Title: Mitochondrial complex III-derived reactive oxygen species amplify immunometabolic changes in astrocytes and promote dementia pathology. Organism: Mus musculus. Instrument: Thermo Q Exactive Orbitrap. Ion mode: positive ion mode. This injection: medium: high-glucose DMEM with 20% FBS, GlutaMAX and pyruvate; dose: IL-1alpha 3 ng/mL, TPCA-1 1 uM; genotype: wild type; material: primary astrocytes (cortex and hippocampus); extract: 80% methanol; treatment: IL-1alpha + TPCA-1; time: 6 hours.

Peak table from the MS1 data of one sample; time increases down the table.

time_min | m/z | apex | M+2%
6.04 | 85.076 | 4.9e4 | -
6.04 | 247.053 | 4.3e4 | -
6.04 | 330.008 | 3.1e4 | -
6.06 | 306.028 | 1.0e5 | -
6.06 | 288.030 | 7.9e4 | -
6.06 | 347.005 | 3.8e4 | -
6.06 | 592.316 | 3.4e4 | -
6.06 | 371.999 | 3.2e4 | -
6.08 | 241.154 | 2.2e5 | -
6.08 | 208.025 | 9.1e4 | -
6.08 | 118.089 | 3.5e4 | -
6.08 | 84.057 | 3.5e4 | -
6.10 | 121.039 | 4.4e4 | -
6.13 | 139.050 | 1.2e5 | -
6.13 | 197.027 | 7.8e4 | -
6.13 | 265.051 | 5.9e4 | -
6.13 | 254.027 | 3.2e4 | -
6.13 | 308.025 | 3.2e4 | -
6.15 | 210.100 | 2.9e5 | -
6.15 | 175.045 | 2.5e5 | 15
6.15 | 216.071 | 2.2e5 | 16
6.15 | 117.113 | 8.6e4 | -
6.15 | 153.090 | 7.0e4 | -
6.15 | 348.038 | 6.0e4 | -
6.17 | 249.081 | 1.8e5 | 14
6.17 | 167.091 | 1.5e5 | -
6.17 | 271.063 | 7.9e4 | -
6.17 | 219.071 | 5.3e4 | -
6.17 | 184.118 | 5.3e4 | -
6.17 | 205.047 | 4.4e4 | -
6.17 | 118.083 | 3.8e4 | -
6.17 | 298.114 | 3.6e4 | -
6.19 | 293.045 | 6.3e4 | -
6.19 | 146.027 | 4.6e4 | -
6.19 | 211.055 | 3.4e4 | -
6.28 | 195.099 | 1.1e5 | -
6.28 | 84.057 | 3.1e4 | -
6.30 | 138.043 | 5.9e4 | -
6.30 | 548.290 | 3.2e4 | -
6.32 | 175.001 | 1.9e5 | -
6.32 | 127.123 | 1.0e5 | -
6.32 | 178.072 | 5.1e4 | -
6.32 | 389.015 | 3.8e4 | -
6.34 | 200.054 | 3.2e5 | -
6.34 | 201.039 | 5.2e4 | -
6.34 | 260.062 | 4.8e4 | -
6.37 | 104.107 | 1.5e5 | -
6.37 | 181.009 | 4.4e4 | -
6.39 | 183.022 | 5.8e4 | -
6.39 | 279.068 | 4.5e4 | -
6.39 | 351.011 | 4.3e4 | -
6.39 | 242.015 | 3.3e4 | -
6.41 | 186.054 | 1.6e5 | -
6.41 | 244.026 | 6.2e4 | 26
6.41 | 242.047 | 5.7e4 | -
6.41 | 241.018 | 5.4e4 | -
6.41 | 183.072 | 3.7e4 | -
6.43 | 244.089 | 3.4e5 | 15
6.43 | 202.067 | 9.8e4 | -
6.43 | 220.044 | 8.5e4 | -
6.43 | 325.034 | 6.7e4 | 33
6.43 | 283.023 | 4.4e4 | -
6.43 | 330.026 | 4.1e4 | -
6.43 | 265.063 | 3.7e4 | -
6.43 | 263.032 | 3.4e4 | -
6.43 | 239.050 | 3.4e4 | -
6.43 | 222.012 | 3.3e4 | -
6.43 | 165.062 | 3.1e4 | -
6.45 | 223.052 | 8.3e4 | 25
6.45 | 143.030 | 5.4e4 | -
6.45 | 262.988 | 5.1e4 | -
6.45 | 83.021 | 4.2e4 | -
6.45 | 222.041 | 3.1e4 | -
6.48 | 178.086 | 1.8e5 | -
6.48 | 332.005 | 6.4e4 | -
6.50 | 102.066 | 7.1e4 | -
6.52 | 206.067 | 3.4e4 | -
6.54 | 105.042 | 3.6e5 | -
6.54 | 118.083 | 3.5e4 | -
6.54 | 298.020 | 3.2e4 | -
6.56 | 202.155 | 1.6e5 | -
6.56 | 330.090 | 1.2e5 | -
6.56 | 228.097 | 7.9e4 | -
6.56 | 238.011 | 6.6e4 | -
6.56 | 165.056 | 4.4e4 | -
6.58 | 104.070 | 2.8e5 | -
6.58 | 352.061 | 1.7e5 | -
6.58 | 112.050 | 1.7e5 | -
6.58 | 308.108 | 1.0e5 | -
6.58 | 165.058 | 5.6e4 | -
6.58 | 120.102 | 4.7e4 | -
6.58 | 494.072 | 4.0e4 | -
6.58 | 250.079 | 3.9e4 | -
6.58 | 83.063 | 3.4e4 | -
6.58 | 434.064 | 3.2e4 | -
6.60 | 103.054 | 3.2e5 | -
6.60 | 286.150 | 9.5e4 | -
6.60 | 412.069 | 4.8e4 | -
6.60 | 84.057 | 4.1e4 | -
6.60 | 292.052 | 3.1e4 | -
6.62 | 457.119 | 1.2e5 | -
6.62 | 120.075 | 1.1e5 | -
6.62 | 327.058 | 6.9e4 | -
6.62 | 77.038 | 6.1e4 | -
6.62 | 286.089 | 5.4e4 | -
6.62 | 166.048 | 4.3e4 | -
6.62 | 403.078 | 3.8e4 | -
6.64 | 131.049 | 2.7e5 | -
6.64 | 185.092 | 4.7e4 | -
6.64 | 418.140 | 3.4e4 | -
6.64 | 330.079 | 3.2e4 | -
6.66 | 166.074 | 1.4e5 | -
6.66 | 158.081 | 8.2e4 | -
6.66 | 213.142 | 7.6e4 | -
6.66 | 226.024 | 6.7e4 | -
6.66 | 504.264 | 5.6e4 | -
6.66 | 183.113 | 5.4e4 | -
6.66 | 181.162 | 4.7e4 | -
6.66 | 259.190 | 4.3e4 | -
6.66 | 153.066 | 3.7e4 | -
6.66 | 140.070 | 3.5e4 | -
6.66 | 546.174 | 3.5e4 | -
6.66 | 225.013 | 3.3e4 | -
6.69 | 451.110 | 1.4e5 | -
6.69 | 251.076 | 7.4e4 | -
6.69 | 161.107 | 7.3e4 | -
6.69 | 375.115 | 6.8e4 | -
6.69 | 370.109 | 4.7e4 | -
6.69 | 172.075 | 4.2e4 | -
6.71 | 131.049 | 3.6e5 | -
6.71 | 234.077 | 3.2e5 | -
6.71 | 416.142 | 3.1e5 | -
6.71 | 250.050 | 1.7e5 | -
6.71 | 107.049 | 1.2e5 | -
6.71 | 121.078 | 1.2e5 | -
6.71 | 397.110 | 1.1e5 | -
6.71 | 77.038 | 1.0e5 | -
6.71 | 435.136 | 1.0e5 | -
6.71 | 148.075 | 1.0e5 | -
6.71 | 311.135 | 1.0e5 | -
6.71 | 540.689 | 9.4e4 | -
6.71 | 435.673 | 7.6e4 | -
6.71 | 529.197 | 7.6e4 | -
6.71 | 270.108 | 6.8e4 | -
6.71 | 870.338 | 6.2e4 | -
6.71 | 137.071 | 5.9e4 | -
6.71 | 266.087 | 5.4e4 | -
6.71 | 121.065 | 5.2e4 | -
6.71 | 622.185 | 4.9e4 | -
6.71 | 373.321 | 4.6e4 | -
6.71 | 416.078 | 4.1e4 | -
6.71 | 79.054 | 4.1e4 | -
6.71 | 172.096 | 3.9e4 | -
6.71 | 328.098 | 3.6e4 | -
6.71 | 183.974 | 3.6e4 | -
6.71 | 836.614 | 3.5e4 | -
6.71 | 399.143 | 3.3e4 | -
6.73 | 248.076 | 3.2e5 | 15
6.73 | 270.058 | 2.2e5 | -
6.73 | 562.176 | 1.9e5 | 20
6.73 | 727.242 | 1.2e5 | 53
6.73 | 473.093 | 1.1e5 | -
6.73 | 529.699 | 1.0e5 | -
6.73 | 91.054 | 8.1e4 | -
6.73 | 308.097 | 6.6e4 | -
6.73 | 589.460 | 6.5e4 | -
6.73 | 114.558 | 6.3e4 | -
6.73 | 871.341 | 6.1e4 | -
6.73 | 188.068 | 5.6e4 | -
6.73 | 749.237 | 4.8e4 | -
6.73 | 683.291 | 4.7e4 | -
6.73 | 155.118 | 4.7e4 | -
6.73 | 172.152 | 4.6e4 | -
6.73 | 104.061 | 4.5e4 | -
6.73 | 495.074 | 4.3e4 | -
6.73 | 288.119 | 4.3e4 | -
6.73 | 151.086 | 4.2e4 | -
6.73 | 914.302 | 4.2e4 | -
6.73 | 323.053 | 3.2e4 | -
6.75 | 175.119 | 3.7e5 | -
6.75 | 147.112 | 2.0e5 | -
6.75 | 200.996 | 1.7e5 | -
6.75 | 196.004 | 1.6e5 | -
6.75 | 197.001 | 1.4e5 | -
6.75 | 166.102 | 8.6e4 | -
6.75 | 240.027 | 6.9e4 | -
6.75 | 353.134 | 6.9e4 | -
6.75 | 184.073 | 5.7e4 | -
6.75 | 349.040 | 5.4e4 | -
6.75 | 147.076 | 4.5e4 | -
6.75 | 122.071 | 4.5e4 | -
6.75 | 169.133 | 3.8e4 | -
6.75 | 471.145 | 3.7e4 | -
6.77 | 166.095 | 3.8e5 | -
6.77 | 120.084 | 1.7e5 | -
6.77 | 120.087 | 9.2e4 | -
6.77 | 166.070 | 8.6e4 | -
6.77 | 270.148 | 8.4e4 | -
6.77 | 119.073 | 6.4e4 | -
6.77 | 150.063 | 5.5e4 | -
6.77 | 132.065 | 4.0e4 | -
6.77 | 129.066 | 3.5e4 | -
6.77 | 155.087 | 3.2e4 | -
6.79 | 76.076 | 3.5e5 | -
6.79 | 171.112 | 3.4e5 | -
6.79 | 98.071 | 2.5e5 | -
6.79 | 148.097 | 2.4e5 | -
6.79 | 120.077 | 1.1e5 | -
6.79 | 166.100 | 1.1e5 | -
6.79 | 245.149 | 1.0e5 | -
6.79 | 339.079 | 5.8e4 | -
6.79 | 169.096 | 4.1e4 | -
6.79 | 134.129 | 4.0e4 | -
6.79 | 169.079 | 3.1e4 | -
6.79 | 293.046 | 3.1e4 | -
6.81 | 506.210 | 1.5e5 | -
6.81 | 193.045 | 4.6e4 | -
6.81 | 417.126 | 3.6e4 | -
6.81 | 128.953 | 3.5e4 | -
6.81 | 105.074 | 3.3e4 | -
6.83 | 484.228 | 3.0e5 | -
6.83 | 164.070 | 1.1e5 | -
6.83 | 152.070 | 9.0e4 | -
6.83 | 132.987 | 8.7e4 | -
6.85 | 379.171 | 2.8e5 | -
6.85 | 204.111 | 2.5e5 | -
6.85 | 360.176 | 2.3e5 | -
6.85 | 118.122 | 2.2e5 | -
6.85 | 382.158 | 1.7e5 | -
6.85 | 234.022 | 1.4e5 | -
6.85 | 205.120 | 1.0e5 | -
6.85 | 528.192 | 8.4e4 | -
6.85 | 401.152 | 7.7e4 | -
6.85 | 204.109 | 6.6e4 | -
6.85 | 423.134 | 6.3e4 | -
6.85 | 138.055 | 6.2e4 | -
6.85 | 659.273 | 5.9e4 | -
6.85 | 439.108 | 5.2e4 | -
6.85 | 371.206 | 4.6e4 | -
6.85 | 363.126 | 3.6e4 | -
6.87 | 450.244 | 4.3e5 | -
6.87 | 472.226 | 1.8e5 | -
6.87 | 160.096 | 1.1e5 | -
6.87 | 153.090 | 9.9e4 | -
6.87 | 85.028 | 7.7e4 | -
6.89 | 132.093 | 1.8e5 | -
6.89 | 158.165 | 1.1e5 | -
6.89 | 132.091 | 1.0e5 | -
6.89 | 305.095 | 7.9e4 | -
6.89 | 625.289 | 6.4e4 | -
6.89 | 132.061 | 5.5e4 | -
6.89 | 107.967 | 3.6e4 | -
6.91 | 117.113 | 1.6e5 | -
6.91 | 277.150 | 1.5e5 | -
6.91 | 494.208 | 1.2e5 | -
6.91 | 444.737 | 6.8e4 | -
6.91 | 456.224 | 5.8e4 | -
6.91 | 554.216 | 5.6e4 | -
6.91 | 215.139 | 5.0e4 | -
6.91 | 334.100 | 4.8e4 | -
6.91 | 136.112 | 4.3e4 | -
6.91 | 787.601 | 4.3e4 | -
6.91 | 169.097 | 4.2e4 | -
6.91 | 346.071 | 4.0e4 | -
6.93 | 132.110 | 2.9e5 | -
6.93 | 236.124 | 1.6e5 | -
6.93 | 205.120 | 1.5e5 | -
6.93 | 132.115 | 1.2e5 | -
6.93 | 132.086 | 1.0e5 | -
6.93 | 762.591 | 8.5e4 | -
6.93 | 382.210 | 8.0e4 | -
6.93 | 444.236 | 7.5e4 | -
6.93 | 455.221 | 6.1e4 | -
6.93 | 734.401 | 5.6e4 | -
6.93 | 367.704 | 5.1e4 | -
6.93 | 351.712 | 4.8e4 | -
6.93 | 185.165 | 4.5e4 | -
6.93 | 789.617 | 4.4e4 | -
6.93 | 188.175 | 4.1e4 | -
6.95 | 105.042 | 4.2e5 | -
6.95 | 146.980 | 2.8e5 | -
6.95 | 204.131 | 1.6e5 | -
6.95 | 516.261 | 9.0e4 | 46
6.95 | 498.249 | 7.1e4 | -
6.95 | 307.146 | 4.9e4 | -
6.97 | 460.223 | 2.5e5 | -
6.97 | 226.104 | 1.8e5 | -
6.97 | 427.244 | 1.3e5 | -
6.97 | 700.418 | 1.2e5 | 44
6.97 | 350.712 | 1.0e5 | -
6.97 | 194.084 | 9.4e4 | -
6.97 | 439.229 | 7.8e4 | -
6.97 | 87.093 | 6.8e4 | -
6.97 | 289.069 | 4.7e4 | -
6.97 | 629.344 | 4.5e4 | -
6.97 | 273.129 | 4.2e4 | -
6.97 | 518.240 | 3.6e4 | -
6.99 | 176.065 | 3.8e5 | -
6.99 | 591.305 | 1.6e5 | 33
6.99 | 383.142 | 1.2e5 | -
6.99 | 520.232 | 1.1e5 | 33
6.99 | 349.176 | 9.6e4 | -
6.99 | 703.573 | 9.0e4 | -
6.99 | 811.601 | 8.6e4 | -
6.99 | 213.098 | 8.2e4 | -
6.99 | 191.048 | 7.8e4 | -
6.99 | 86.093 | 7.5e4 | -
6.99 | 350.171 | 6.2e4 | -
6.99 | 438.229 | 5.8e4 | -
6.99 | 285.165 | 5.7e4 | -
6.99 | 75.031 | 4.7e4 | -
6.99 | 258.093 | 4.6e4 | -
6.99 | 383.210 | 4.4e4 | -
6.99 | 112.039 | 4.1e4 | -
7.01 | 428.244 | 7.3e4 | -
7.01 | 731.603 | 5.6e4 | -
7.01 | 569.323 | 5.2e4 | -
7.01 | 613.300 | 4.5e4 | -
7.01 | 759.570 | 3.7e4 | -
7.03 | 118.081 | 3.7e5 | -
7.03 | 118.080 | 1.6e5 | -
7.03 | 202.118 | 1.6e5 | -
7.03 | 223.165 | 1.4e5 | -
7.03 | 132.118 | 7.4e4 | -
7.03 | 217.092 | 4.0e4 | -
7.03 | 192.039 | 3.8e4 | -
7.03 | 231.123 | 3.7e4 | -
7.05 | 321.201 | 7.1e4 | -
7.05 | 296.095 | 4.5e4 | -
7.07 | 192.101 | 5.3e4 | -
7.07 | 378.135 | 3.3e4 | -
7.09 | 209.092 | 3.3e5 | -
7.09 | 247.003 | 1.4e5 | -
7.09 | 382.094 | 5.7e4 | -
7.09 | 209.051 | 4.7e4 | -
7.09 | 334.051 | 3.6e4 | -
7.09 | 460.238 | 3.5e4 | -
7.09 | 164.143 | 3.4e4 | -
7.09 | 216.058 | 3.2e4 | -
7.11 | 119.083 | 3.4e5 | -
7.11 | 177.136 | 1.3e5 | -
7.11 | 208.024 | 6.1e4 | -
7.11 | 257.146 | 5.9e4 | -
7.11 | 315.056 | 5.3e4 | -
7.11 | 225.020 | 5.2e4 | -
7.11 | 457.151 | 4.5e4 | -
7.11 | 249.081 | 4.2e4 | -
7.11 | 138.049 | 4.0e4 | -
7.13 | 156.042 | 2.7e5 | -
7.13 | 235.165 | 2.3e5 | -
7.13 | 283.113 | 2.0e5 | 9
7.13 | 264.081 | 1.6e5 | -
7.13 | 104.992 | 1.5e5 | -
7.13 | 223.041 | 1.3e5 | -
7.13 | 324.089 | 1.2e5 | -
7.13 | 184.096 | 9.1e4 | -
7.13 | 241.103 | 7.5e4 | -
7.13 | 306.028 | 6.8e4 | -
7.13 | 111.092 | 6.1e4 | -
7.13 | 192.065 | 5.3e4 | -
7.13 | 329.005 | 5.1e4 | -
7.13 | 225.038 | 4.7e4 | -
7.13 | 129.066 | 4.2e4 | -
7.13 | 158.040 | 3.6e4 | -
7.13 | 461.197 | 3.6e4 | -
7.13 | 122.060 | 3.3e4 | -
7.13 | 348.038 | 3.3e4 | -
7.13 | 203.183 | 3.1e4 | -
7.13 | 483.178 | 3.1e4 | -
7.15 | 373.181 | 3.2e5 | 16
7.15 | 395.163 | 2.3e5 | -
7.15 | 118.093 | 1.8e5 | -
7.15 | 202.107 | 1.8e5 | -
7.15 | 165.044 | 7.3e4 | -
7.15 | 302.108 | 5.9e4 | -
7.15 | 278.170 | 5.1e4 | -
7.15 | 362.046 | 4.1e4 | -
7.15 | 455.171 | 3.1e4 | -
7.17 | 278.102 | 1.4e5 | -
7.17 | 279.098 | 1.1e5 | -
7.17 | 258.074 | 1.1e5 | -
7.17 | 336.125 | 8.6e4 | -
7.17 | 294.114 | 7.8e4 | -
7.17 | 128.107 | 7.5e4 | -
7.17 | 379.087 | 4.3e4 | -
7.17 | 400.080 | 4.1e4 | -
7.17 | 221.115 | 3.6e4 | -
7.17 | 365.158 | 3.6e4 | -
7.17 | 460.088 | 3.3e4 | -
7.17 | 380.083 | 3.2e4 | -
7.19 | 207.081 | 2.6e5 | -
7.19 | 165.043 | 6.5e4 | -
7.19 | 471.154 | 3.9e4 | -
7.19 | 125.107 | 3.1e4 | -
7.21 | 269.087 | 2.5e5 | -
7.21 | 307.043 | 2.5e5 | -
7.21 | 132.114 | 5.8e4 | -
7.21 | 86.093 | 5.2e4 | -
7.21 | 155.081 | 3.1e4 | -
7.23 | 239.111 | 6.1e4 | -
